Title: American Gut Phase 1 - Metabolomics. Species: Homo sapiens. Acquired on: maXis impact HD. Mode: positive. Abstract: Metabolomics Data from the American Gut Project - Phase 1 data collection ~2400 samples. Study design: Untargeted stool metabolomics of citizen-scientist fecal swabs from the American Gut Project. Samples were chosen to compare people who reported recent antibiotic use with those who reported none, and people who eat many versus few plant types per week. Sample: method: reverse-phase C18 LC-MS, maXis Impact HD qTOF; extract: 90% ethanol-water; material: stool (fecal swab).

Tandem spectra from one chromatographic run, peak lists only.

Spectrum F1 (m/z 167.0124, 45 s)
103.0534	3
120.0804	100
121.0841	15
149.0588	6

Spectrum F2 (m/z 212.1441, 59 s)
84.9580	5
89.0591	15
90.0646	4
107.0684	4
133.0847	16
143.9921	4
148.0036	4
151.0924	4
175.0871	3
177.1109	15
183.1451	5
193.1477	4
195.1221	100
198.1382	4

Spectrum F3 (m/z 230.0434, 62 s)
161.0946	36
168.1398	100
174.0401	82
200.9852	61
211.0935	64

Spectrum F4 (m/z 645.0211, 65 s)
218.9878	94
241.0060	59
291.0154	68
331.0090	76
371.9171	85
372.0358	91
427.0527	65
446.0033	82
492.3318	74
505.9278	100
526.8657	100
530.8643	79
582.7973	74
603.3361	74

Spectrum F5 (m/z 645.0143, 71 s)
218.9230	83
263.0818	57
366.9369	70
443.9604	52
445.4151	61
501.8776	54
524.9463	46
530.9738	48
538.0082	50
560.0695	50
584.1940	43
587.0383	59
624.8782	54
645.0167	100

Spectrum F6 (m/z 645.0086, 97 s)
330.2312	100
335.2162	42
363.1664	36
368.3523	69
437.9239	47
447.2696	38
456.9101	62
487.3319	49
542.1948	49
543.8271	49
596.8166	45
601.0590	55
613.7806	58
624.1179	40

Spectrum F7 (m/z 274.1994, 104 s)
174.0684	16
207.0619	11
211.9209	10
216.9932	13
227.0807	11
228.8892	14
233.9814	17
238.1827	17
248.0043	21
252.9572	12
256.1920	15
270.7814	12
272.1599	10
274.2019	100

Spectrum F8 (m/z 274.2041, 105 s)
79.0190	7
95.0843	7
107.0713	10
175.0455	7
214.1280	7
215.9198	8
228.0292	9
234.9416	8
248.0009	8
250.8821	9
251.9885	7
256.1919	15
257.0887	7
274.2007	100

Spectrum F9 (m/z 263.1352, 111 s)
261.1298	100
263.1346	42

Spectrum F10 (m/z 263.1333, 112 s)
261.1298	100
263.1350	30

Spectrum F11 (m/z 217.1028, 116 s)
165.1218	6
190.1099	6
192.9431	8
201.7987	9
217.1046	100

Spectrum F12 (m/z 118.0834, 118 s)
103.9572	6
109.0211	4
118.0856	100

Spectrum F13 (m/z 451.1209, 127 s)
151.1102	9
194.0851	7
214.8069	9
221.0707	11
226.0930	9
264.0047	11
280.0142	7
286.0369	7
300.1356	6
300.9098	7
328.1849	6
407.9973	8
408.0573	11
451.1241	100

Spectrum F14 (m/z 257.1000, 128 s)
95.0866	8
126.0907	11
133.0843	9
147.0873	10
150.0356	10
153.0004	13
193.1229	10
217.0854	8
229.1595	12
238.1879	10
239.1478	22
250.9318	8
255.0349	9
257.0982	100

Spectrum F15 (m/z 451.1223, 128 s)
82.0361	10
166.0442	9
170.9582	9
223.9976	12
331.1625	15
348.7318	12
369.2319	9
378.0255	17
398.1760	9
407.0944	13
434.1652	9
449.1523	20
449.2010	15
451.1238	100

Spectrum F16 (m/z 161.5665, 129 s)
79.0183	8
97.9864	11
104.0307	9
113.0359	8
116.9636	8
118.0637	12
118.9981	24
125.0348	9
126.0427	56
127.0481	7
133.0953	14
139.0484	90
141.0501	15
148.0578	100

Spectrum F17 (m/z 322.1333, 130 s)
233.0739	4
262.1324	4
277.1049	6
295.1164	3
319.1327	4
320.1399	100
322.1351	10

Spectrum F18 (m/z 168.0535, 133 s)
84.9605	26
102.9703	21
125.9834	21
126.0397	10
135.0479	12
138.9700	7
140.1097	8
143.9967	14
147.0533	12
148.0565	14
157.0145	9
162.0082	7
163.0249	10
168.0547	100

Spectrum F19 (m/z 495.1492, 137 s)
85.0285	5
158.1198	7
180.0954	17
193.1648	5
239.0839	9
243.9953	5
375.2066	11
392.2136	5
415.2000	16
419.1314	5
456.8942	5
479.1646	5
493.2205	5
495.1485	100

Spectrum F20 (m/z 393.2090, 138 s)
121.0856	7
141.9690	7
158.1212	8
163.0356	8
248.0016	8
250.0753	8
254.0352	7
314.2308	10
316.1913	7
329.1451	9
372.1104	10
373.1588	7
391.1908	13
393.2103	100

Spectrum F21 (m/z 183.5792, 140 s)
97.9666	21
119.0036	11
126.0431	11
136.0538	9
139.0517	88
141.9593	9
145.0138	16
148.0565	36
159.9686	13
161.0406	8
161.0636	100
161.9714	8
163.0269	27
181.0460	19

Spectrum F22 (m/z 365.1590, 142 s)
305.1565	10
363.1616	100
365.1639	7

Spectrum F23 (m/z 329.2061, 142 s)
89.0589	81
90.0620	9
133.0853	100
134.0895	5
177.1113	35
178.1147	6
221.1371	8
239.1471	3
283.1744	6
327.2005	95

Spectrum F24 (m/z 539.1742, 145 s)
222.1409	6
317.9064	5
342.8936	6
345.0438	5
378.9628	5
419.2237	21
420.2239	6
427.0103	5
437.2319	13
439.2375	9
496.5768	6
537.0884	6
537.2296	7
539.1769	100

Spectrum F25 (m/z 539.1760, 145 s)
234.1461	4
242.0935	5
386.0194	5
419.2244	14
420.2263	4
427.4898	4
437.2409	11
439.2397	8
440.2128	4
481.0281	4
522.1632	4
523.2493	5
524.2225	4
539.1754	100

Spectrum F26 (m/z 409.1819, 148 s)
130.0679	2
145.0240	2
155.0694	1
228.0448	2
235.1070	2
241.1963	2
268.1438	1
277.0864	1
291.0588	1
309.9660	2
322.8799	1
405.0565	1
407.1869	31
409.1832	100

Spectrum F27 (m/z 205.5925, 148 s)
113.0344	6
117.0410	6
126.0446	9
139.0524	21
145.0155	9
161.0644	54
162.0643	6
163.0247	24
163.0634	9
181.0430	13
183.0405	9
183.0775	100
184.0776	6
189.0437	7

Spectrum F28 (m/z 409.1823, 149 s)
349.1838	11
407.1889	100
409.1825	79

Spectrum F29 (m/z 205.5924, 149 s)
115.0580	5
117.0388	5
126.0394	6
139.0528	9
145.0166	17
148.0572	11
152.0596	5
161.0640	95
163.0300	21
174.0676	8
181.0334	16
183.0773	100
184.0755	10
189.0404	14

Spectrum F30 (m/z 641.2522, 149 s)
89.0581	11
133.0852	20
156.0126	5
177.1133	12
221.1395	3
271.0310	15
327.2006	3
371.2276	100
372.2329	17
